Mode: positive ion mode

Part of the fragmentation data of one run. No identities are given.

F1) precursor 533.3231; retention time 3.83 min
strong (>30%): 531.286 500.283 477.323 305.169 261.150 253.152 224.134 219.126 210.113 209.116 202.115 177.112 151.086 137.061 133.084 89.059
medium (5-30%): 518.312 246.152 217.128 205.088 147.103 133.056

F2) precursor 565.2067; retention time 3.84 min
strong (>30%): 565.206 563.314 355.120 191.070 167.067 133.084
medium (5-30%): 563.264 562.314 407.217 385.133 339.121 335.186 324.103 323.090 305.175 296.113 283.162 265.072 203.066 173.061 153.051 151.073

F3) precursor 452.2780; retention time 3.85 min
strong (>30%): 452.271 450.252 335.184 133.085 89.061
medium (5-30%): 449.239 434.297 415.252 393.209 375.223 345.185 333.164 251.158 251.081 180.105 177.111 173.131 155.099 145.102 144.078 103.079 87.052

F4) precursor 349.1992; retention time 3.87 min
strong (>30%): 349.197
weak (<5%): 347.180 333.207 330.166 315.188 293.210 284.066 279.112 257.188 251.125 245.094 228.067 205.120 187.059 183.092 167.110 166.086 144.092 139.114 138.925 119.085 95.084

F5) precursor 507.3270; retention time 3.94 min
strong (>30%): 505.277 504.287 177.111 133.086 89.059
medium (5-30%): 505.236 504.798 496.306 447.249 418.144 349.198 309.202 293.199 235.151 231.113 228.142 199.128 155.102 143.105 131.067 103.066 102.067

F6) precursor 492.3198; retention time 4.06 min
strong (>30%): 490.298 490.253 489.790 489.306 489.282 489.245 475.269 301.157 283.168 245.138 233.117 227.126 191.130 191.108 177.114 165.091 163.110 133.087 121.098 102.068 89.061 80.055

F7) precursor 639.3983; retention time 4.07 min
strong (>30%): 637.394 636.361 199.132 177.113 133.085 89.061
medium (5-30%): 637.298 482.284 447.246 427.222 353.210 349.207 291.159 276.149 245.070 243.150 190.119 168.105 167.065 155.104 102.065 87.043

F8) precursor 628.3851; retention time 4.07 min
strong (>30%): 625.341 133.086 89.061
medium (5-30%): 626.325 607.337 569.321 320.173 221.139 210.115 199.126 192.138 191.126 188.106 177.112 166.088 165.069 155.101 146.094 144.079 124.079 117.088 90.062

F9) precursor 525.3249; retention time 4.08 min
strong (>30%): 523.330 523.264 522.308 522.278 166.088 133.084 124.081 102.065 89.060
medium (5-30%): 522.351 505.259 453.303 369.193 231.137 193.097 177.116 155.100 147.101 146.095 137.057 87.041 85.061

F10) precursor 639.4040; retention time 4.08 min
strong (>30%): 637.384 637.325 636.377 177.110 133.088 89.060
medium (5-30%): 620.381 435.216 408.227 309.189 300.187 258.172 233.142 229.016 221.138 199.123 184.074 155.098 146.095 137.058 124.082 80.053

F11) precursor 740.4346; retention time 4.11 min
strong (>30%): 184.073
medium (5-30%): 740.435 738.400 737.435 723.433 403.241 125.000 95.048
weak (<5%): 737.350 737.046 623.265 582.312 574.315 421.216 375.207 367.208 355.125 306.173 279.135 276.209 191.037 147.102

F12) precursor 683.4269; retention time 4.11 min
strong (>30%): 681.411 199.130 133.084 89.062
medium (5-30%): 680.909 680.406 680.348 481.198 466.206 407.233 375.189 349.183 327.198 301.839 298.169 293.171 210.123 197.124 191.122 190.118 177.113 155.099

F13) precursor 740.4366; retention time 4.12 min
strong (>30%): 740.433 184.074
medium (5-30%): 738.426 737.417 737.373 722.428 185.074
weak (<5%): 738.332 724.451 643.720 622.347 514.224 491.267 439.001 331.123 323.101 248.123 167.069 163.081 145.089 133.098 125.002

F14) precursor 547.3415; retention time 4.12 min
strong (>30%): 545.289 166.094 146.093 133.086 124.078 89.060
medium (5-30%): 545.336 544.318 335.193 307.198 283.161 265.167 199.120 199.091 184.086 181.136 178.112 177.112 155.100 137.060 101.066 87.047

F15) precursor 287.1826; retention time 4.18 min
strong (>30%): 287.182
medium (5-30%): 258.131 245.185 230.063 219.074 208.070 205.087 203.083 202.163 202.103 188.054 177.128 173.063 160.064 160.044 147.119 125.103 123.116 107.082 99.079 89.059 81.071

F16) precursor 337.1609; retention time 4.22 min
strong (>30%): 337.164 335.219
medium (5-30%): 335.186 335.129 324.232 319.207 287.145 273.131 270.285 257.162 249.219 235.127 227.177 227.058 211.093 209.120 201.089 161.073 157.014 151.115 149.063 125.053

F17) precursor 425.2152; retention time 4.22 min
strong (>30%): 425.215
medium (5-30%): 423.227 355.888 338.118 253.127 225.075 209.117 167.109 149.101 141.090 139.109 137.095 125.092
weak (<5%): 409.242 387.256 371.261 324.148 263.157 225.113 218.153 133.082 94.071

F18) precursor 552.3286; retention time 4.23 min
strong (>30%): 552.331 549.361 549.298 184.072
medium (5-30%): 550.305 534.318 533.334 435.187 409.223 393.223 351.210 333.164 279.163 245.135 223.116 177.131 167.076 151.110 151.077 133.083 125.098 101.058

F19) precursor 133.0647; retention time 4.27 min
strong (>30%): 133.064
medium (5-30%): 118.045 110.032 105.070 104.058 89.013
weak (<5%): 118.075 86.098

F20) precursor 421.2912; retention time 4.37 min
strong (>30%): 421.292 419.277
medium (5-30%): 419.246 419.209 403.284 361.236
weak (<5%): 419.166 407.234 405.213 404.286 403.243 401.230 356.729 241.149 213.090 211.134 203.068 199.117 179.038 163.110 141.074 111.081

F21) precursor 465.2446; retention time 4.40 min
strong (>30%): 465.245 463.275
medium (5-30%): 463.224 462.932 462.781 462.283 385.195 320.167 307.197 279.183 249.170 249.110 221.145 201.008 177.116 173.118 153.094 149.098 133.078 123.087 107.084 93.068

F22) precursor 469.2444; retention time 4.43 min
strong (>30%): 469.244
medium (5-30%): 467.255 467.224 455.245 451.327 451.230 417.267 413.200 351.180 233.165 225.113 223.174 209.146 207.139 204.135 177.113 160.084 155.100 151.114 145.095 133.057 91.052

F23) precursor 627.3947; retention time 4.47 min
strong (>30%): 625.352 625.296 624.029
medium (5-30%): 625.039 624.368 623.044 542.017 509.311 492.273 383.179 336.003 335.192 323.145 318.120 279.180 279.138 177.109 175.125 151.083 147.104 99.081 87.042

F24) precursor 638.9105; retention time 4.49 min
strong (>30%): 637.381 637.280 636.381 635.378 221.117 133.086
medium (5-30%): 636.881 577.328 477.267 447.708 427.286 388.268 385.219 251.153 249.164 227.128 184.120 184.067 177.109 173.099 99.045 89.062

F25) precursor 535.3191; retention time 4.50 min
strong (>30%): 535.322 533.307
medium (5-30%): 533.378 532.293 477.275 433.256 419.240 399.750 335.216 327.192 311.121 280.160 277.172 263.071 235.094 184.075 183.103 167.109 151.076 133.086 89.059 87.043

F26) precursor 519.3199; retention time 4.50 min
strong (>30%): 517.315 373.225
medium (5-30%): 502.286 501.324 459.280 420.242 355.194 345.226 335.193 287.118 281.156 261.147 249.154 245.133 231.146 156.072 143.107 133.087 127.076 117.089 99.080 89.059

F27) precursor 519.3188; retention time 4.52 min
strong (>30%): 519.326 517.315
medium (5-30%): 516.317 516.220 502.308 501.303 481.295 381.109 373.229 359.214 333.150 273.186 231.122 230.086 193.078 184.072 177.117 175.114 155.104 133.085 131.084 89.056

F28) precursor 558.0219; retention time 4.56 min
strong (>30%): 556.336 555.337 555.272 539.366 503.353 487.267 401.225 399.224 283.163 267.158 232.130 221.158 214.147 213.112 197.133 165.128 157.084 143.106 134.101 133.085 101.064 89.058

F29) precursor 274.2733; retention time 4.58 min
strong (>30%): 274.272
medium (5-30%): 254.139 244.103 180.992
weak (<5%): 264.082 256.264 252.136 238.029 233.068 228.117 224.133 214.013 201.082 189.124 186.065 171.017 163.111 158.020 130.043 125.102 123.077 111.038

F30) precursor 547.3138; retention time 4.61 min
strong (>30%): 545.345 545.309 529.299 511.289 401.221 373.221 355.198 341.195 213.115 133.085
medium (5-30%): 544.634 512.299 359.208 324.194 263.125 245.133 184.070 175.095 174.118 173.119 143.106 115.077

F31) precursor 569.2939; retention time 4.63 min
strong (>30%): 569.292
medium (5-30%): 567.362 567.308 566.459 566.377 566.340 409.215 382.190 381.189 245.139 191.127 133.084 115.074
weak (<5%): 566.301 502.021 423.198 415.234 359.209 305.150 143.105 109.065 89.060

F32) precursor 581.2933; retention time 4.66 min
strong (>30%): 581.295 579.356 133.085
medium (5-30%): 578.336 521.305 463.262 445.301 437.245 407.214 393.224 279.153 213.120 209.128 184.070 177.113 165.087 161.093 123.080 117.093 101.060 97.064 85.066

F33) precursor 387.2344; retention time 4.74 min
strong (>30%): 387.236
medium (5-30%): 385.287 385.232 371.169 367.265 362.175 353.256 335.211 328.170 308.135 289.143 255.211 211.058 209.150 202.113 184.109 178.153 165.071 156.063 145.103 111.081 109.106

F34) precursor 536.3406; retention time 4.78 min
strong (>30%): 536.340 534.313 533.312 518.325 184.073
medium (5-30%): 534.795 534.366 520.318 519.330 516.307 462.273 459.236 418.213 393.229 333.208 252.062 227.126 185.075 175.101 138.090 123.121 104.106

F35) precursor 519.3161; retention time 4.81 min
strong (>30%): 519.319 517.308
medium (5-30%): 516.306 501.330 403.250 359.249 217.139 125.096 89.061
weak (<5%): 499.308 487.347 377.201 375.205 297.151 224.134 183.100 173.123 144.075 143.106 133.083 121.103 83.080

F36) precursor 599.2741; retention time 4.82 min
strong (>30%): 599.274 597.347 411.167 227.128 177.113 133.084 89.060
medium (5-30%): 596.342 596.310 579.344 565.346 439.153 425.185 407.229 246.154 197.098 191.098 188.101 151.075 123.081 117.092 113.061

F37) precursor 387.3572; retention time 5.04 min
strong (>30%): 387.362 367.300 268.264
medium (5-30%): 385.347 385.251 368.304 353.283 328.660 320.144 309.197 279.071 269.268 227.055 187.113 177.105 165.049 132.083 131.086 121.098 117.077 107.142 93.072

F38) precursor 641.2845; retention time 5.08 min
strong (>30%): 641.284 453.180 227.058
medium (5-30%): 639.337 638.391 627.361 471.190 455.219 454.181 415.164 397.225 391.243 335.221 301.094 283.085 245.069 228.062 227.128 209.046 177.114 133.083 89.059

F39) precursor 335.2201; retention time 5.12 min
strong (>30%): 335.218
weak (<5%): 333.201 333.157 325.131 319.148 315.191 305.244 297.101 291.190 265.130 263.078 249.184 248.115 203.107 193.049 183.166 151.110 127.007 111.083 109.066 99.076 81.032

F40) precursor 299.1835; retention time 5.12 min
strong (>30%): 299.182
medium (5-30%): 297.290 297.255 297.190 281.214 279.237 261.222 165.123 153.123
weak (<5%): 264.111 263.198 253.180 223.215 199.009 166.170 160.120 156.074 149.080 141.057 131.083 123.047 81.071

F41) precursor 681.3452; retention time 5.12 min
strong (>30%): 681.346 679.460
medium (5-30%): 679.375 679.337 678.897 678.433 678.400 677.428 523.325 493.246 437.212 411.257 319.184 267.118 213.115 184.077 155.117 146.101 134.087 133.087 99.041 89.059

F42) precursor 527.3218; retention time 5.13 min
strong (>30%): 525.406 525.322 509.309 507.387 491.379 473.353 385.219 369.230 353.202 351.216 339.220 243.156 227.126 213.116 171.102 153.089 133.088 127.112 125.097 117.071 107.084 83.087

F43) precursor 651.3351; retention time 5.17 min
strong (>30%): 651.342 649.363 648.410 133.086 115.076
medium (5-30%): 649.317 647.709 637.373 493.268 477.221 472.301 446.225 371.238 350.187 335.215 335.186 325.181 177.111 173.122 155.094 124.079 89.056

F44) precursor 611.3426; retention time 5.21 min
strong (>30%): 611.345 133.081
medium (5-30%): 609.329 608.683 608.359 608.305 595.320 575.342 573.375 415.248 233.072 227.125 175.115 173.112 155.098 153.104 143.104 131.084 115.077 107.080 89.059 83.088

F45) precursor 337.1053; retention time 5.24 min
strong (>30%): 337.107 335.218
medium (5-30%): 317.210 283.200 194.127 176.071
weak (<5%): 302.239 292.127 277.227 257.077 253.188 252.146 229.112 198.114 193.118 173.101 159.118 133.103 133.040 114.089 93.070 85.026

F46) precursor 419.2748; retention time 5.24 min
strong (>30%): 419.276
medium (5-30%): 417.264 417.226 249.147
weak (<5%): 417.330 402.269 379.215 361.275 361.143 317.190 299.292 207.058 175.089 166.124 157.023 143.075 137.130 130.082 128.115 123.027 103.096 89.060

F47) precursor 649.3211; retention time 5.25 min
strong (>30%): 649.319
medium (5-30%): 647.735 647.397 647.341 647.303 647.055 611.345 475.229 437.216 397.211 367.219 355.221 335.220 231.161 219.147 191.112 177.117 133.085 131.082 125.058 115.075 89.058

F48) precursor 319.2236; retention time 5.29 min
strong (>30%): 319.225
medium (5-30%): 317.207 301.217 282.283
weak (<5%): 317.171 312.148 306.139 301.295 282.190 258.087 227.056 219.055 213.896 213.162 198.120 159.120 155.033 123.078 109.096 109.063 106.078 83.091

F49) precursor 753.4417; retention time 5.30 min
strong (>30%): 753.442 751.418 750.427 133.085 89.059
medium (5-30%): 751.355 750.478 750.357 734.442 710.667 604.817 529.283 499.399 423.198 382.203 359.224 353.237 233.121 191.127 125.099 115.075 109.078

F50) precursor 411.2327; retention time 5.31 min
strong (>30%): 411.233
medium (5-30%): 409.316 409.270 405.170 393.314 392.328 389.198 381.287 373.354 369.214 255.190 249.178 222.141 212.128 167.094 161.130 156.097 139.111 129.102 127.106 113.067 111.079

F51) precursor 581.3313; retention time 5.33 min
strong (>30%): 581.330
medium (5-30%): 579.341 578.363 565.320 563.453 477.267 337.208 285.184 221.137 131.089 103.078 89.061 85.065
weak (<5%): 435.251 409.206 397.223 393.152 298.236 265.163 225.110 165.087 133.068

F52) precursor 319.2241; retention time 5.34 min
strong (>30%): 319.224 317.211
medium (5-30%): 271.205 163.109
weak (<5%): 302.220 301.208 300.287 299.201 272.211 253.196 243.214 229.157 217.153 215.141 201.122 197.134 189.128 159.079 149.088 133.099 131.083 83.086

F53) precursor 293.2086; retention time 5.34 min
strong (>30%): 293.208
medium (5-30%): 291.199 277.248 275.160 267.199 219.050 218.092 193.128 161.133 153.092 143.001 98.101 93.068
weak (<5%): 281.059 247.204 234.175 207.039 201.131 159.115 129.020 100.084 93.051

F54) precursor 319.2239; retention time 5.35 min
strong (>30%): 319.225 317.211
medium (5-30%): 271.202 253.199
weak (<5%): 317.290 301.213 282.275 272.209 254.204 243.200 229.157 218.169 197.133 189.126 183.110 169.102 149.092 145.099 133.099 115.055 93.070 89.058

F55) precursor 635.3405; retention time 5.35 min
strong (>30%): 635.340
medium (5-30%): 633.365 447.242 321.180 320.230 319.225 249.106 177.113 89.059
weak (<5%): 633.046 632.360 475.231 410.220 393.216 339.186 334.171 279.185 207.064 191.121 153.101 124.079 87.046

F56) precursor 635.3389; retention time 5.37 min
strong (>30%): 635.339 319.224
medium (5-30%): 633.424 633.355 632.364 522.294 447.252 420.262 409.222 317.209 293.138 268.162 249.109 243.152 177.114 134.091 133.088 131.073 115.075 102.066 101.059 89.059

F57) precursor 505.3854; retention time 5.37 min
strong (>30%): 505.388 350.317
medium (5-30%): 503.334 503.295 502.288 352.315 351.323 343.271 225.100 181.077 153.091 125.096 109.099
weak (<5%): 459.317 458.247 453.322 201.167 165.093 161.131 133.092 99.081 87.063

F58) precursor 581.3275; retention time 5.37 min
strong (>30%): 581.329 579.346
medium (5-30%): 578.339 548.446 421.254 409.216 393.226 372.245 357.145 227.133 191.126 183.097 177.121 173.116 165.131 162.109 154.888 147.120 131.083 109.096 89.061 83.085

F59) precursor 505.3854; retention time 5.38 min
strong (>30%): 505.386 503.343 350.316
medium (5-30%): 503.313 387.158 351.325 225.098
weak (<5%): 487.336 461.176 358.709 319.174 298.209 282.274 263.238 201.146 163.161 156.076 145.108 145.043 125.100 111.088 89.058

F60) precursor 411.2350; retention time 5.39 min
strong (>30%): 411.238
medium (5-30%): 409.261 396.284 394.346 375.298 375.216 369.135 351.127 279.198 259.084 240.987 239.149 223.167 205.114 183.145 181.082 150.095 137.139 131.083 125.000 109.100 99.047

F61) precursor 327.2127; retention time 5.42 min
strong (>30%): 327.214
medium (5-30%): 325.231 317.161 313.164 309.246 307.320 307.230 303.179 279.122 271.172 269.268 247.108 221.042 218.126 209.053 176.148 158.088 133.098 127.007 124.054 115.111 115.053

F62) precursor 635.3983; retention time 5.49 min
strong (>30%): 635.398
medium (5-30%): 633.367 632.416 632.376
weak (<5%): 621.364 617.434 570.334 463.242 433.266 358.216 321.210 319.220 315.205 285.149 265.167 225.154 211.144 199.169 191.146 133.087 115.073 87.045

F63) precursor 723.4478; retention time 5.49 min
strong (>30%): 723.447
medium (5-30%): 721.425 720.417 227.130 133.085 89.058
weak (<5%): 651.389 539.360 523.397 439.238 407.290 305.176 243.146 200.170 196.119 195.108 184.073 166.099 165.113 147.099 131.071 87.046
